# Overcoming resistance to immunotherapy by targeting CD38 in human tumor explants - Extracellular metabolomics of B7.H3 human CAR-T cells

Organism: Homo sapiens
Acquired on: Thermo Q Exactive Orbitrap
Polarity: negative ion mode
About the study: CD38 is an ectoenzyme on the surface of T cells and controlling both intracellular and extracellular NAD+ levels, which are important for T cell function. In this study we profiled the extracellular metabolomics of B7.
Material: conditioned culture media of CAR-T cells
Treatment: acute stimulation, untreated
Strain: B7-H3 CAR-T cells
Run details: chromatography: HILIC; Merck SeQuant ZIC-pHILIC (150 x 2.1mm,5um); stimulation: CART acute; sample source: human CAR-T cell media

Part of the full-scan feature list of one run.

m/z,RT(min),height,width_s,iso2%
87.009,7.19,4.9e6,8,-
124.991,7.21,1.8e7,7,-
119.035,7.21,6.4e6,9,-
189.040,7.23,3.2e7,8,-
150.017,7.23,6.1e6,11,-
159.010,7.23,4.0e6,6,-
124.988,7.23,3.9e6,7,-
187.024,7.23,3.1e6,8,-
116.071,7.25,2.4e8,9,-
122.085,7.25,9.3e6,10,-
75.009,7.25,5.9e6,7,-
199.024,7.25,3.7e6,9,-
215.067,7.26,1.4e7,9,-
276.108,7.26,4.9e6,10,-
175.024,7.26,4.2e6,8,-
151.026,7.32,6.4e7,9,1
233.030,7.38,1.6e7,9,2
115.003,7.38,7.8e6,8,-
114.056,7.40,1.4e8,15,1
120.070,7.40,6.2e6,6,-
126.905,7.40,4.8e6,8,-
120.069,7.42,6.1e6,13,-
89.024,7.44,3.9e7,25,-
191.019,7.44,1.8e7,13,1
129.019,7.44,1.1e7,12,-
115.059,7.44,7.7e6,16,-
294.993,7.46,4.7e6,13,3
372.970,7.49,3.7e6,12,6
245.077,7.53,3.2e6,15,-
305.051,7.55,9.8e6,15,2
151.061,7.59,6.5e6,13,10
129.019,7.59,4.1e6,37,-
421.115,7.59,4.0e6,9,-
215.019,7.59,3.4e6,12,-
180.066,7.61,1.7e8,13,-
261.061,7.61,4.7e7,14,2
171.030,7.61,8.1e6,13,-
383.122,7.61,6.1e6,10,-
365.035,7.61,3.7e6,13,-
190.093,7.63,1.2e7,12,-
573.115,7.63,1.0e7,18,12
342.119,7.63,5.4e6,15,3
202.048,7.63,5.2e6,14,-
286.053,7.63,4.5e6,20,-
217.035,7.63,3.5e6,15,-
265.073,7.65,5.3e6,8,-
375.074,7.69,4.8e6,12,-
105.019,7.71,1.3e7,16,-
219.031,7.71,5.6e6,10,-
94.980,7.74,1.6e7,29,-
214.035,7.74,4.4e6,17,-
116.071,7.88,6.7e6,7,-
449.110,7.90,6.1e6,18,-
293.068,7.92,5.2e7,13,2
292.072,7.92,1.2e7,13,-
379.068,7.94,6.4e6,23,-
469.100,7.95,8.3e6,16,6
370.098,8.01,2.5e7,15,3
367.105,8.03,2.4e8,15,3
190.035,8.03,6.2e7,28,-
366.109,8.03,6.0e7,15,-
130.014,8.03,3.9e7,31,1
94.980,8.03,2.0e7,45,-
555.154,8.03,9.8e6,13,5
378.084,8.03,9.8e6,23,-
179.056,8.03,8.5e6,17,-
554.158,8.03,4.6e6,14,-
143.035,8.03,3.9e6,13,-
173.093,8.03,3.7e6,16,-
170.993,8.05,6.3e7,14,1
89.024,8.05,3.6e7,11,-
113.024,8.05,9.4e6,16,5
161.045,8.05,7.5e6,16,-
283.029,8.05,6.7e6,22,-
101.024,8.05,6.5e6,22,-
71.014,8.05,5.2e6,14,-
403.060,8.05,4.1e6,35,-
127.003,8.07,8.2e7,14,1
493.099,8.07,6.4e6,20,5
323.078,8.11,2.9e7,12,3
322.082,8.11,7.3e6,12,-
327.046,8.15,4.4e6,10,-
89.024,8.17,3.3e7,20,-
351.073,8.20,3.9e7,10,3
350.077,8.20,1.0e7,10,-
309.021,8.24,9.0e6,14,9
362.053,8.26,3.6e6,9,-
369.120,8.28,3.3e6,9,-
290.087,8.30,2.6e7,13,2
164.038,8.30,7.8e6,6,-
353.089,8.36,4.0e7,12,3
371.136,8.36,7.1e6,8,3
157.036,8.36,4.4e6,13,-
181.071,8.38,7.4e7,12,1
325.094,8.38,2.9e7,9,2
352.093,8.38,1.0e7,12,-
324.098,8.38,7.6e6,9,-
227.114,8.40,5.1e6,13,-
201.051,8.42,1.0e7,8,20
260.997,8.42,6.5e6,8,88
80.917,8.42,4.7e6,7,-
78.919,8.42,4.3e6,10,-
285.045,8.43,4.1e6,13,-
96.969,8.43,3.8e6,5,-
355.105,8.45,8.0e6,8,-
167.021,8.45,6.8e6,10,-
173.009,8.49,2.2e7,32,2
217.048,8.49,1.0e7,17,33
80.917,8.49,3.8e6,6,-
197.807,8.51,1.1e7,6,-
164.028,8.51,9.5e6,6,-
195.810,8.51,9.2e6,6,-
160.842,8.51,6.5e6,7,-
199.804,8.51,5.8e6,6,-
162.839,8.51,5.7e6,7,-
135.030,8.55,4.3e8,10,1
165.040,8.55,2.1e8,11,1
335.042,8.55,2.0e8,9,-
103.003,8.55,5.1e7,7,-
334.046,8.55,5.0e7,9,-
94.980,8.55,1.2e7,13,-
337.048,8.55,5.5e6,8,-
338.077,8.55,3.8e6,9,-
313.022,8.55,3.4e6,7,-
279.052,8.57,2.8e8,8,2
309.063,8.57,1.1e8,8,2
306.051,8.57,7.7e7,8,-
278.056,8.57,7.1e7,8,-
308.066,8.57,2.8e7,9,-
339.073,8.57,1.6e7,9,-
307.047,8.59,2.9e8,8,2
337.058,8.59,8.1e7,10,3
336.061,8.59,1.9e7,10,-
327.056,8.59,6.3e6,9,-
163.024,8.61,2.5e8,11,1
89.024,8.61,3.8e7,13,-
336.046,8.61,2.2e7,9,-
263.057,8.61,1.2e7,8,-
291.052,8.61,5.5e6,9,-
323.078,8.63,6.0e7,6,2
353.089,8.63,2.3e7,6,4
322.082,8.63,1.5e7,7,-
258.982,8.63,9.0e6,5,-
260.979,8.63,8.2e6,6,-
242.066,8.63,6.9e6,11,-
352.093,8.63,5.5e6,6,-
351.073,8.65,7.2e7,6,2
350.077,8.65,1.8e7,7,-
98.967,8.65,7.6e6,10,-
101.024,8.65,5.8e6,10,-
89.024,8.68,4.7e7,10,-
113.024,8.68,6.7e6,8,-
96.969,8.70,2.0e7,15,-
319.006,8.70,6.8e6,11,38
283.029,8.70,4.3e6,11,-
92.928,8.72,3.6e6,29,-
290.087,8.72,3.4e6,13,-
190.035,8.76,1.2e7,14,-
87.008,8.76,4.4e6,10,-
145.008,8.76,3.8e6,8,-
333.063,8.80,4.6e6,10,-
145.014,8.82,6.2e8,11,1
115.003,8.82,1.7e7,10,-
214.997,8.82,1.3e7,11,30
180.990,8.82,7.7e6,11,35
161.009,8.82,7.4e6,22,-
144.006,8.82,5.0e6,14,-
217.037,8.82,3.6e6,36,-
215.041,8.84,8.3e6,16,-
174.040,8.84,6.9e6,13,-
142.998,8.84,3.5e6,18,-
158.082,8.84,3.5e6,15,-
128.035,8.86,2.2e8,17,-
89.024,8.86,4.1e7,8,-
219.050,8.86,5.0e6,21,-
99.008,8.86,3.7e6,18,-
308.098,8.87,2.6e7,10,-
379.068,8.87,2.0e7,10,5
163.024,8.87,1.7e7,10,-
378.072,8.87,5.6e6,10,-
215.018,8.87,3.7e6,17,-
217.018,8.87,3.4e6,17,-
154.062,8.89,1.1e8,11,1
129.019,8.89,5.7e7,10,1
118.051,8.89,4.0e7,8,-
191.019,8.89,3.0e7,10,-
105.019,8.89,9.3e6,17,-
164.012,8.89,4.0e6,14,-
130.062,8.89,3.2e6,11,-
215.032,8.91,1.6e9,16,34
117.019,8.91,6.7e6,15,-
292.072,8.91,3.8e6,13,-
231.062,8.93,1.6e7,8,-
163.073,8.93,7.9e6,11,-
226.996,8.93,6.5e6,13,-
242.079,8.93,4.7e6,11,-
166.027,8.93,3.6e6,9,-
368.108,8.95,9.0e6,16,-
294.082,8.95,6.9e6,9,-
197.022,8.95,6.8e6,22,-
